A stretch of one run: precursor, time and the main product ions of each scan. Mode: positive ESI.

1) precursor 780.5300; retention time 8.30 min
778.5077:1981  777.5182:3139  752.0090:1680  751.5128:2441  697.4428:2961  609.3427:2360  551.3065:1921  505.3358:2481  447.2904:2121  435.2264:1900  389.2582:3862  377.1795:2040  371.2384:1741  313.2057:2520  291.2185:2100  233.1760:5141  186.1270:4422  180.0916:1701  175.1369:9999  157.1261:8584  137.1107:2140  117.0954:9504  115.0817:3122  108.0906:2581  103.0447:4581  99.0836:4339  87.0479:3260  81.0356:1720

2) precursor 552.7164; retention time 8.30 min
551.0228:5129  550.6843:6683  485.3635:5234  437.2399:8498  389.2469:3990  313.1958:3937  159.1049:4975  133.0913:4144  117.0938:9999  89.0643:5595

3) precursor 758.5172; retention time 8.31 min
756.9517:1545  729.9934:2700  729.4858:1974  681.4213:2142  565.3223:2067  485.3532:2346  449.2397:2012  447.3002:4432  389.2513:2793  389.2243:1564  233.1785:6478  215.1526:1787  186.1255:3667  177.1204:1768  175.1373:9999  166.1328:2049  158.0799:2272  157.1267:5176  157.1086:3332  137.1113:2755  133.0862:1787  117.0944:9776  115.0805:2607  109.1070:1545  108.0892:6645  101.0993:2049  99.0835:2904  87.0480:4730

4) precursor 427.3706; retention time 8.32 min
247.1738:250  233.1545:419  219.1389:613  205.1261:1027  204.1138:293  203.1458:316  203.1094:865  191.1109:1409  189.1296:254  178.0970:285  177.0948:1113  175.1136:374  173.1368:250  173.1001:254  166.0984:1278  165.0952:9999  163.1155:1233  163.0788:248  161.0984:275  159.1210:339  151.0822:250  149.0996:1086  139.0806:250  137.0998:688  135.1181:454  109.1058:339  83.0881:460  69.0754:258

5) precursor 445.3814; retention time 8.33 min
443.3371:627  443.3007:510  427.3622:1059  231.1432:1220  205.1267:1509  203.1450:799  203.1089:1963  191.1113:1520  177.0969:1193  176.0882:505  175.1150:444  166.0984:671  165.0950:9999  163.1155:771  161.1013:449  151.0800:505  149.0981:965  137.0634:471  135.1193:532  121.1054:444  107.0900:499  95.0889:604  83.0900:782

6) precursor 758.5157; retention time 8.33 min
739.4584:1756  729.4880:1417  711.4489:1639  681.3973:3083  623.3651:1652  507.2794:1392  485.3662:1899  449.2339:2524  447.2945:2250  389.2539:2524  371.2395:1678  333.1545:1769  313.2001:1652  233.1762:3760  186.1319:2107  175.1358:9999  166.1304:1288  166.0953:1197  157.1250:2978  157.1058:1197  133.0883:1886  117.0943:9664  115.0793:2198  108.0903:5435  103.0413:2940  99.0856:2588  87.0488:3576  81.0362:1535

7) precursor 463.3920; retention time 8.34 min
428.3625:920  427.3571:2234  359.2980:359  345.2795:383  301.2184:293  245.1589:325  233.1572:420  231.1429:707  219.1396:795  206.1285:291  205.1248:2385  203.1448:608  203.1092:881  192.1111:319  191.1107:1819  189.0967:504  187.1163:512  179.1125:466  177.1305:337  177.0936:1361  175.1124:514  166.0984:1389  165.0950:9999  163.1145:668  149.0997:899  137.0993:297  109.1056:323  97.1071:335

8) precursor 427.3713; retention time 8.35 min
205.1264:1553  203.1089:535  192.1124:432  191.1089:1411  177.0943:1593  175.1175:882  166.0962:1246  165.0944:9999  163.1159:910  161.1353:449  149.0996:2053  147.1219:523  145.1036:455  137.0994:1177  135.0838:449  121.1046:546  109.1031:745

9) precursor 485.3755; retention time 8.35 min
483.3819:9999  482.3759:3399

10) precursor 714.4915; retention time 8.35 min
709.4418:2283  685.9706:2117  685.4511:2074  651.3878:1908  593.3574:1838  535.3049:2074  477.2664:1894  447.2962:2980  419.2292:3119  389.2506:2924  313.2035:1908  309.2323:1922  306.2852:2645  244.1692:1852  233.1780:5906  215.1478:1782  175.1360:9425  166.1293:1741  157.1260:4667  137.1112:4149  133.0903:2535  118.0977:3579  117.0963:7254  115.0778:1810  108.0906:9999  103.0433:3384  99.0856:5403  87.0487:4579

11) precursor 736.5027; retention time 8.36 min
637.3818:2290  579.3425:2958  563.3724:2632  521.3003:2822  506.3410:2120  505.3359:3164  493.2952:2855  463.2480:2478  447.2940:4292  429.2892:2735  405.2100:2120  390.2511:2616  389.2541:4272  331.2121:3180  313.2022:2154  233.1770:7315  186.1264:5865  175.1373:9793  157.1252:2274  157.1077:2529  137.1125:3676  131.0741:2444  117.0947:9999  115.0791:4426  108.0898:4735  103.0414:3061  99.0845:5367  87.0491:5505

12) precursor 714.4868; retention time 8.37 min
709.4312:3665  685.9564:2901  685.4645:2851  651.3922:2679  593.3526:2555  505.3398:2839  477.2690:2617  447.2975:2210  419.2287:3185  389.2517:3395  361.1866:2136  313.2009:2370  306.2824:2617  303.1439:2309  255.1581:1926  233.1787:3073  186.1283:1826  175.1366:6021  157.1255:6862  137.1103:2987  131.0740:2505  117.0948:9999  115.0790:4739  108.0907:4085  103.0434:4073  101.0981:1840  99.0853:4185  87.0491:4061

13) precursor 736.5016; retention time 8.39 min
725.4653:3975  667.4279:2768  637.3801:2080  609.3849:1979  563.3781:2164  505.3344:3221  496.8322:2097  493.2977:2584  448.2974:2013  447.2931:4296  438.2897:3473  435.2557:2013  405.2167:2398  389.2533:5668  377.2167:2869  371.2447:2046  331.2070:2683  233.1779:6993  177.1202:2818  175.1359:7767  157.1240:2717  157.1098:2701  133.0910:4057  131.0744:3305  117.0959:9999  115.0795:3774  101.1001:2013  87.0485:4679

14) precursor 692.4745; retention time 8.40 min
689.4488:2062  665.4066:2507  663.9510:3189  663.4506:2952  607.3677:2005  549.3237:2396  505.3327:2075  491.2852:3538  447.2938:2800  433.2453:2773  389.2520:2005  375.1990:4067  331.2184:1769  313.1999:1978  291.2209:3329  233.1775:5127  186.1274:2313  184.0780:3774  175.1371:8720  157.1272:5821  157.1091:4276  117.0955:9999  115.0795:4082  108.0902:7898  101.1002:2437  99.0842:5629  87.0486:5226

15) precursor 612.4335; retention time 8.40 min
610.7308:1973  610.3436:4490  609.3403:6934  563.3794:5096  557.0297:2031  505.3338:4062  447.2925:6813  389.2523:7811  371.2448:1660  331.2100:3964  313.2037:3125  255.1529:1679  177.1150:2011  176.1382:2129  175.1378:3827  157.1267:3085  133.0884:3280  117.0949:9999  99.0837:4490  87.0489:3710

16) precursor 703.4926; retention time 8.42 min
701.4614:2246  700.9557:2988  700.4462:6396  699.9490:5615  652.3951:4021  651.3989:5527  593.3566:4257  535.3054:2573  477.2672:3859  419.2291:4492  389.2502:2010  361.1855:2010  303.1443:2010  255.1557:1830  233.1794:4492  184.0769:5922  175.1354:9999  158.1295:2156  157.1256:4926  147.0693:1793  133.0910:2971  117.0951:6323  115.0791:3859  108.0895:3696  103.0454:6738  99.0852:2428  87.0510:2536  81.0362:1883

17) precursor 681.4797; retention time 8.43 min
681.4776:1669  679.7714:5937  679.4517:6948  678.4429:2766  666.4119:2741  665.4123:5683  608.3657:2671  607.3640:6874  550.3346:1692  549.3241:5829  492.2884:2336  491.2831:6674  433.2419:6972  375.2003:5805  313.2018:1538  233.1755:2646  219.1279:1573  179.0999:2002  175.1368:5361  161.0843:4660  157.1259:4338  133.0921:1681  117.0949:7782  115.0798:3457  108.0906:1597  103.0430:9999  99.0849:2873  87.0488:2336

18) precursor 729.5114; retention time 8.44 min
695.4330:1357  681.4413:1607  623.4006:1740  621.4251:2124  565.3519:1372  505.3411:4189  485.3600:1298  449.2731:1357  447.2883:2462  389.2564:3097  331.2079:2183  307.2881:3554  306.2805:9999  233.1769:5176  186.1286:3127  175.1366:7447  166.1319:3613  157.1250:4144  137.1102:1460  133.0901:2492  131.0723:3363  117.0949:8182  115.0805:5709  108.0894:4219  101.0986:1342  99.0841:2064  87.0494:1858  81.0366:2477

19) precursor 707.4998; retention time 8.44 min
705.4714:7925  704.4539:4360  703.9440:1664  670.4356:4059  649.4260:2124  619.4114:1680  579.3765:2251  563.3710:1553  521.3361:2203  447.2978:1965  419.2436:1601  347.2060:1537  313.2018:2076  233.1803:3074  184.0770:9999  177.1140:1537  175.1345:6198  157.1263:4753  137.1108:1775  133.0911:3280  131.0739:3010  117.0944:8079  115.0771:3010  108.0901:5501  103.0440:2012  100.0902:1728  99.0854:3090  87.0473:4024

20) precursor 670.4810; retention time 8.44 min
668.4881:2271  668.4124:1677  667.4841:4775  642.4359:2758  641.9388:2993  641.4335:4118  603.4042:2144  593.3870:3523  505.3080:2526  485.3576:1974  477.3015:2483  447.2958:2675  447.2452:2313  389.2503:3290  389.2127:1825  331.2103:2102  233.1788:3395  177.1119:1995  175.1375:7958  157.1296:5454  133.0912:5010  118.0973:1740  117.0951:9999  115.0793:2758  108.0888:7364  99.0849:3567  89.0667:2144  87.0482:4543

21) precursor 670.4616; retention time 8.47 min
642.4457:5155  641.9402:7786  641.4386:9999  621.3769:2723  610.0753:2138  593.3875:2979  563.3475:2431  535.3451:2504  505.3382:4514  505.2921:2998  477.3073:2504  447.2633:5979  419.2665:4551  389.2523:4260  389.2207:3748  361.2214:2468  331.2175:2303  233.1781:3911  175.1354:7659  157.1265:3491  133.0878:2193  117.0950:9212  117.0599:2504  115.0794:5227  108.0902:2230  99.0841:3692  89.0643:2175  87.0476:3785

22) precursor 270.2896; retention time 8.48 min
230.1435:9999  85.1057:3955

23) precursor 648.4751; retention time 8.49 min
646.4657:3738  646.0994:1488  645.7421:1524  645.4678:8328  645.0752:1451  639.4000:2051  612.4194:1689  493.2968:1579  407.2284:1615  393.2141:1543  389.2222:1451  367.2500:1506  349.1892:1543  233.1784:2595  175.1354:5174  166.0952:1669  157.1258:7315  151.1026:1543  137.1101:3067  133.0893:3429  117.0947:9167  117.0575:1689  115.0808:5570  108.0907:9999  101.0990:1742  99.0853:3393  87.0466:6967  79.0688:1979

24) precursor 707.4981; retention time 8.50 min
705.4672:4802  704.4618:961  670.9434:1564  670.4297:3694  665.4398:985  650.4297:1231  650.1073:1256  347.2083:961  184.0763:9999  175.1352:2401  157.1256:1760  144.0801:1268  117.0949:4456  99.0859:1317  87.0499:1034

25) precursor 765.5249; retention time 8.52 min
763.5209:1956  762.1398:1214  753.4774:1525  737.0065:1546  736.4982:1364  695.4214:1944  637.3735:1665  579.3304:1471  563.3760:1300  447.2977:2728  389.2539:2998  291.2214:1225  233.1784:2976  194.1062:1235  186.1275:1107  175.1354:8646  166.1306:1805  157.1258:5489  147.0689:1621  137.1104:2127  133.0921:1342  131.0745:1397  117.0954:9999  115.0787:3363  108.0893:4426  103.0440:2406  99.0837:3318  87.0484:2427

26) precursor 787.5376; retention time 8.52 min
739.4473:1766  681.4020:1743  623.3572:1322  565.3282:1344  563.3757:1685  537.3296:1458  507.2776:1708  449.2442:1412  447.2970:2268  389.2497:2712  313.2038:2028  291.2213:1799  244.1675:1902  233.1788:4694  215.1483:2050  186.1263:3587  177.1151:1298  176.1420:1504  175.1364:6856  157.1262:4739  157.1092:3656  137.1113:1914  133.0902:2279  117.0960:9999  115.0774:2073  108.0899:2187  99.0844:3337  87.0486:2564

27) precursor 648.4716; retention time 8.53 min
646.4724:2844  646.4246:1517  645.7574:2156  645.4695:5898  645.4118:3862  644.7316:1568  612.9240:1413  612.4177:4431  591.4030:1413  590.7286:2619  549.3599:2345  491.3181:1931  487.3207:1500  433.2756:1604  389.2536:1655  313.2062:2895  233.1797:2656  197.1143:1689  175.1373:8481  157.1245:3552  133.0884:4655  117.0954:9999  115.0796:5414  108.0903:4379  101.0997:1500  99.0834:4931  89.0648:1431  87.0481:7226

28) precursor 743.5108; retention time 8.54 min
741.4374:2143  714.4830:2247  709.4313:1770  651.3848:2446  621.4128:1466  545.3676:1419  535.3077:1723  505.3365:1495  477.2683:1704  447.2955:2580  419.2323:1581  389.2505:2143  331.2087:1999  233.1785:6474  175.1372:9576  166.1313:2200  163.0974:1390  159.1429:1447  157.1251:4589  137.1106:3065  133.0889:1600  117.0958:9999  115.0791:3521  108.0904:7220  103.0431:2809  99.0840:3989  87.0490:3941  81.0362:1647

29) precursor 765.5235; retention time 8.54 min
762.4962:1287  753.4657:2396  695.4150:1772  637.3760:1694  579.3463:1416  505.3322:1496  463.2571:1694  448.2887:1387  447.2953:2049  405.2139:1396  389.2543:2981  331.2085:1585  313.1997:1317  233.1785:4248  215.1476:1317  186.1272:2010  175.1358:6880  166.1323:1367  157.1266:3366  157.1062:2178  133.0898:1416  131.0762:1297  117.0951:9999  115.0796:3979  108.0908:2970  103.0426:2069  99.0844:1881  87.0473:2188

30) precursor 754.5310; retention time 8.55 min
752.4866:5624  751.9911:4776  751.4878:9397  750.9756:3616  696.4188:2226  695.4185:3165  638.3801:2303  637.3794:6500  579.3335:5211  521.2945:4375  463.2462:3320  405.2151:5445  389.2523:2124  347.1715:3320  313.2016:2149  291.2193:1789  233.1838:4029  175.1364:7695  166.1323:1828  157.1221:3332  133.0883:2240  118.0984:1789  117.0952:9999  115.0782:2986  108.0916:2420  103.0433:3526  99.0828:2406  87.0489:3193

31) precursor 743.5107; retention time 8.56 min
714.9788:2073  714.4776:2637  709.4282:2022  651.3921:2156  535.3126:3449  505.3380:3304  477.2673:2556  447.2950:2934  419.2233:1920  389.2557:2894  371.2419:2073  361.1788:2494  331.2132:1693  313.2018:2001  233.1774:5410  186.1277:2596  175.1375:7091  157.1258:4115  137.1105:2104  133.0900:1847  131.0752:1713  117.0955:9999  115.0803:3324  108.0906:7143  103.0434:3397  99.0842:4967  87.0486:5068  81.0355:1878

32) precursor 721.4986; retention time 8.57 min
718.7951:2239  718.4462:2780  718.1232:1921  692.9779:1573  692.4716:1654  607.3655:2642  505.3339:1591  447.2916:2130  433.2437:2194  389.2513:2231  375.2054:1883  331.2097:1316  313.2020:1417  233.1758:2697  184.0764:1829  176.1402:1316  175.1370:9921  166.1311:1718  157.1256:5803  137.1110:3603  133.0889:1499  118.0972:2002  117.0954:9999  115.0797:5404  108.0904:4323  103.0438:2523  99.0849:3647  87.0492:4975

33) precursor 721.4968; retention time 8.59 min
719.5193:2169  719.1224:1750  718.4769:2003  692.9708:2951  692.4747:4262  665.4154:1938  607.3677:3183  563.3757:2113  505.3354:1982  447.2940:3511  433.2475:1828  389.2555:1992  375.2002:2840  331.2090:2278  313.2010:2202  233.1782:4834  186.1256:1728  184.0762:2830  177.1183:1838  175.1354:6937  157.1240:4460  137.1112:3876  117.0950:9999  115.0779:2510  108.0896:4107  103.0418:2300  99.0841:4226  87.0486:3942

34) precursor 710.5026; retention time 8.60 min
708.4578:4895  707.9818:3154  707.4758:7304  666.4057:3130  665.4070:8349  654.1014:2759  607.3634:5712  550.3253:2435  549.3276:7118  492.2840:2186  491.2835:4831  447.2928:2895  434.2446:3044  433.2422:9999  389.2531:2907  375.1984:6010  233.1773:3652  186.1278:2484  179.1008:2236  175.1380:6718  161.0842:4484  157.1251:4187  133.0893:2856  117.0947:8979  115.0788:3354  108.0880:2149  103.0429:8407  99.0838:3266

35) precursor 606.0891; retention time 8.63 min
604.4125:5405  604.3703:3454  603.3940:6144  597.3539:3549  563.3755:4980  539.3022:4122  505.3383:4382  481.2602:5143  462.2840:4453  447.2959:4980  433.2784:2786  389.2515:5262  331.2113:3168  313.1992:4074  305.1651:2834  177.1151:2977  175.1373:6383  166.0934:3835  144.0832:2595  133.0885:3478  117.0957:9999  115.0805:2691  89.0648:4239  87.0496:5930

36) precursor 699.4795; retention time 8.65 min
697.7568:5310  697.4192:4671  697.0925:3196  671.4644:3196  670.9573:5765  670.4612:9694  639.4318:3486  563.3563:3165  505.3312:3682  505.3041:3486  477.3076:2557  447.2899:5615  419.2627:2831  389.2556:4886  331.2108:2753  233.1811:3882  175.1358:6697  157.1258:4397  157.1097:3074  137.1113:2740  133.0885:3165  117.0945:9999  117.0569:3180  115.0792:4596  108.0901:4109  99.0852:2526  89.0649:2769  87.0498:3424

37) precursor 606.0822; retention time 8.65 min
604.4001:4345  604.3542:3522  604.0491:3587  603.4116:4619  563.3792:3565  553.3198:2236  539.3083:3860  506.3313:2173  505.3314:3713  481.2626:4809  447.2927:5377  433.2596:2699  389.2542:5337  313.2021:3439  177.1134:4155  175.1368:9999  144.0822:2573  133.0891:7174  117.0944:7849  108.0910:2130  99.0845:2804  89.0649:3185  87.0489:2088

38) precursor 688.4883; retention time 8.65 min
685.4512:5053  685.1163:7802  684.7818:9999  684.4498:1526  680.4311:2125  679.4253:4250  622.3873:1627  621.3826:4729  563.3408:5004  505.3022:4865  448.2643:1345  447.2599:7006  389.2171:5248  357.2818:1424  331.2104:1887  331.1765:1345  233.1787:2082  186.1296:1273  175.1365:3361  175.1003:1388  157.1257:3564  157.1075:1714  117.0942:5566  117.0590:4050  115.0805:2588  108.0910:1937  99.0833:2342  89.0661:1540

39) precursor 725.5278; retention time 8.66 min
723.4752:2239  722.9807:3147  722.4780:7284  721.9751:9999  721.4772:1243  695.4529:1401  637.4111:1230  579.3721:1410  563.3719:802  521.3298:912  505.3357:824  463.2809:890  447.2885:1124  405.2498:1551  389.2545:1344  347.2064:1071  313.2021:1177  233.1775:1886  186.1282:978  175.1368:2763  157.1251:1278  133.0898:1349  131.0740:754  117.0941:3110  115.0801:1551  108.0903:1247  99.0851:1675  87.0487:1027

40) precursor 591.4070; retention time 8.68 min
589.7082:5372  589.6733:2783  589.3994:2637  563.3821:3932  553.3262:3357  505.3348:3741  495.2810:3260  469.2923:2615  448.3036:2734  447.2933:6811  437.2388:6497  393.2129:2662  389.2530:9999  331.2124:4894  313.2016:9164  279.2306:2637  175.1382:3908  166.0927:4627  157.1248:4485  133.0902:4413  117.0951:8656  115.0785:3021  99.0849:3645  87.0496:5731

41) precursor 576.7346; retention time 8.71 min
574.7059:2773  574.4111:3421  573.4100:3421  563.3790:2227  509.2917:3865  505.3367:3421  476.3019:2024  451.2552:4857  447.2957:5142  418.2540:3582  407.2287:2084  393.2141:6316  389.2507:7791  371.2384:2145  349.1904:4694  331.2126:3199  313.2000:2671  177.1124:2408  157.1254:4089  133.0878:2145  117.0960:9999  115.0793:2449  108.0896:2712  89.0657:2428  87.0477:3015

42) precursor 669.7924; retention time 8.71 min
668.0633:7530  667.7307:7838  667.4258:5703  667.0824:2582  625.3796:2080  621.4184:2196  615.0812:3218  614.7443:3005  611.0747:2003  610.7469:4179  610.4143:8593  610.0696:6087  565.3528:2024  563.3721:2582  505.3384:2157  447.2912:4509  389.2505:2505  233.1788:2080  221.1406:1965  175.1367:6856  157.1251:4663  133.0902:3371  117.0951:9999  115.0800:4315  108.0914:3448  99.0855:5549  89.0648:2659  87.0483:4875

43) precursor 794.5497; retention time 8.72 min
792.5264:3579  792.1819:3844  791.8488:6683  791.5144:5074  753.4602:3441  695.4113:2663  637.3765:2650  580.3315:2562  563.3807:2387  505.3360:3667  463.2542:2299  447.2889:3567  389.2520:3782  331.2089:2198  255.1558:2285  233.1776:5288  186.1291:4723  175.1355:9999  157.1260:4423  157.1072:4836  137.1113:2223  133.0906:2889  117.0935:9072  115.0802:4095  108.0904:3466  103.0435:3404  99.0836:3692  87.0493:2952

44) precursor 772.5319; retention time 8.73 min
767.4713:1656  743.5053:1322  709.4296:1876  651.3931:3023  621.4147:1307  593.3585:2552  535.3075:1390  505.3419:2082  477.2706:2119  447.2928:2825  389.2526:2605  361.1854:2150  331.2106:1610  291.2198:1428  233.1770:3844  186.1263:2317  175.1364:8872  157.1248:3792  157.1088:2825  147.0689:1603  137.1103:1710  117.0949:9999  115.0797:3455  108.0902:5317  103.0433:1930  99.0852:2035  87.0487:3267  81.0359:1253

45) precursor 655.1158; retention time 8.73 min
653.3933:7959  653.0566:6564  652.7444:2131  652.4058:2407  652.0665:2355  600.7389:2131  600.4067:3352  600.0695:2854  596.0663:2165  595.7250:6133  595.3978:6907  593.3779:2802  563.3740:2216  505.3314:3265  449.2820:2371  447.2944:4553  389.2466:3936  331.2076:2287  233.1755:3421  188.1083:2527  175.1373:5380  157.1247:2698  133.0908:6204  117.0948:9999  115.0787:2887  99.0831:4329  89.0644:4623  87.0493:3197

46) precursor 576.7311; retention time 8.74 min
574.4029:3045  573.4012:5558  505.3288:2625  451.2610:2207  447.2922:5949  407.2271:2543  389.2571:2625  371.2450:2429  331.2173:2709  175.1348:3351  133.0898:4078  124.0848:2570  118.0957:2738  117.0951:9999  103.0458:2263  79.0684:3072

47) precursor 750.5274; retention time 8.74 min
748.8227:1187  748.4885:3692  748.1548:6983  747.8198:9999  747.4868:7835  723.4490:605  721.9981:537  721.4941:716  607.3661:878  549.3210:569  491.2867:602  447.2929:615  389.2548:772  375.2022:620  331.2096:635  313.2010:549  233.1777:1060  215.1499:623  186.1272:866  175.1367:1852  157.1249:1171  137.1088:524  117.0950:3497  115.0788:1020  108.0900:1865  99.0842:916  89.0619:506  87.0481:987

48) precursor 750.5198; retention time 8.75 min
748.8265:1462  748.4876:3334  748.1548:5801  747.8215:9999  747.7390:441  747.4854:6436  721.9994:447  721.4954:538  665.4093:562  549.3265:491  505.3352:755  447.2922:520  433.2417:477  389.2540:751  375.2025:705  313.2004:631  233.1775:958  186.1267:566  175.1372:1686  157.1240:1054  157.1080:697  137.1109:616  117.0947:3098  115.0803:504  108.0893:1414  103.0436:697  99.0848:1027  87.0495:846

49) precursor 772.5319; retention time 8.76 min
747.8200:1899  709.4316:2504  651.3974:3150  621.4155:2971  593.3539:2490  565.3621:1775  535.3102:2834  505.3333:3165  477.2682:2353  447.2939:3150  419.2249:2435  391.2326:2971  389.2497:2821  361.1810:2188  331.2086:1994  313.2013:2532  291.2214:2325  233.1755:3701  186.1278:3344  175.1351:7197  157.1252:6893  157.1077:2490  117.0945:9999  115.0793:5254  108.0901:2298  103.0432:2656  99.0843:3893  87.0475:5201

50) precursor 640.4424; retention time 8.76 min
638.7132:5223  638.3792:4099  638.0592:2927  637.7288:5854  637.4111:7095  625.3766:2646  623.3911:2623  581.3927:2927  565.3560:3091  525.2881:2833  505.3332:2787  389.2504:4050  371.2378:2552  361.2251:2459  349.1802:3278  347.2050:2506  333.1910:2623  331.2089:2927  175.1375:4638  157.1236:2388  144.0815:2577  133.0907:6579  117.0946:9999  115.0800:6277  99.0840:3840  89.0638:2764  87.0477:5246

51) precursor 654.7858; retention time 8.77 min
653.0558:3285  652.7508:1775  621.4178:4297  600.4188:1698  595.7325:2834  583.3339:1698  569.3102:1994  563.3768:5046  506.3378:2212  505.3360:7725  447.2933:8810  429.2799:1759  389.2539:6165  371.2414:2554  331.2109:3457  313.2000:4687  233.1770:3098  177.1171:3395  175.1357:9389  157.1282:4266  157.1071:1790  133.0890:4501  117.0943:9999  115.0779:3363  108.0896:2413  99.0854:3660  89.0654:2787  87.0488:3270

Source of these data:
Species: Mus musculus
Acquired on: impact
Study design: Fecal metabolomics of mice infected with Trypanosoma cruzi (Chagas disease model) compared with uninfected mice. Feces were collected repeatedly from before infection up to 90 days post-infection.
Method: LC-MS C18 positive ESI, maXis Impact
Time: day 28 post-infection
Extract: 50% methanol
Material: feces
Treatment: Trypanosoma cruzi infection (CL+Luc)
Health: Chagas disease (infected)
Latitude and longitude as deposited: 32.84 N, 117.26 W
Infection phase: post
Keywords: Chagas, fecal, Trypanosoma cruzi
Accession: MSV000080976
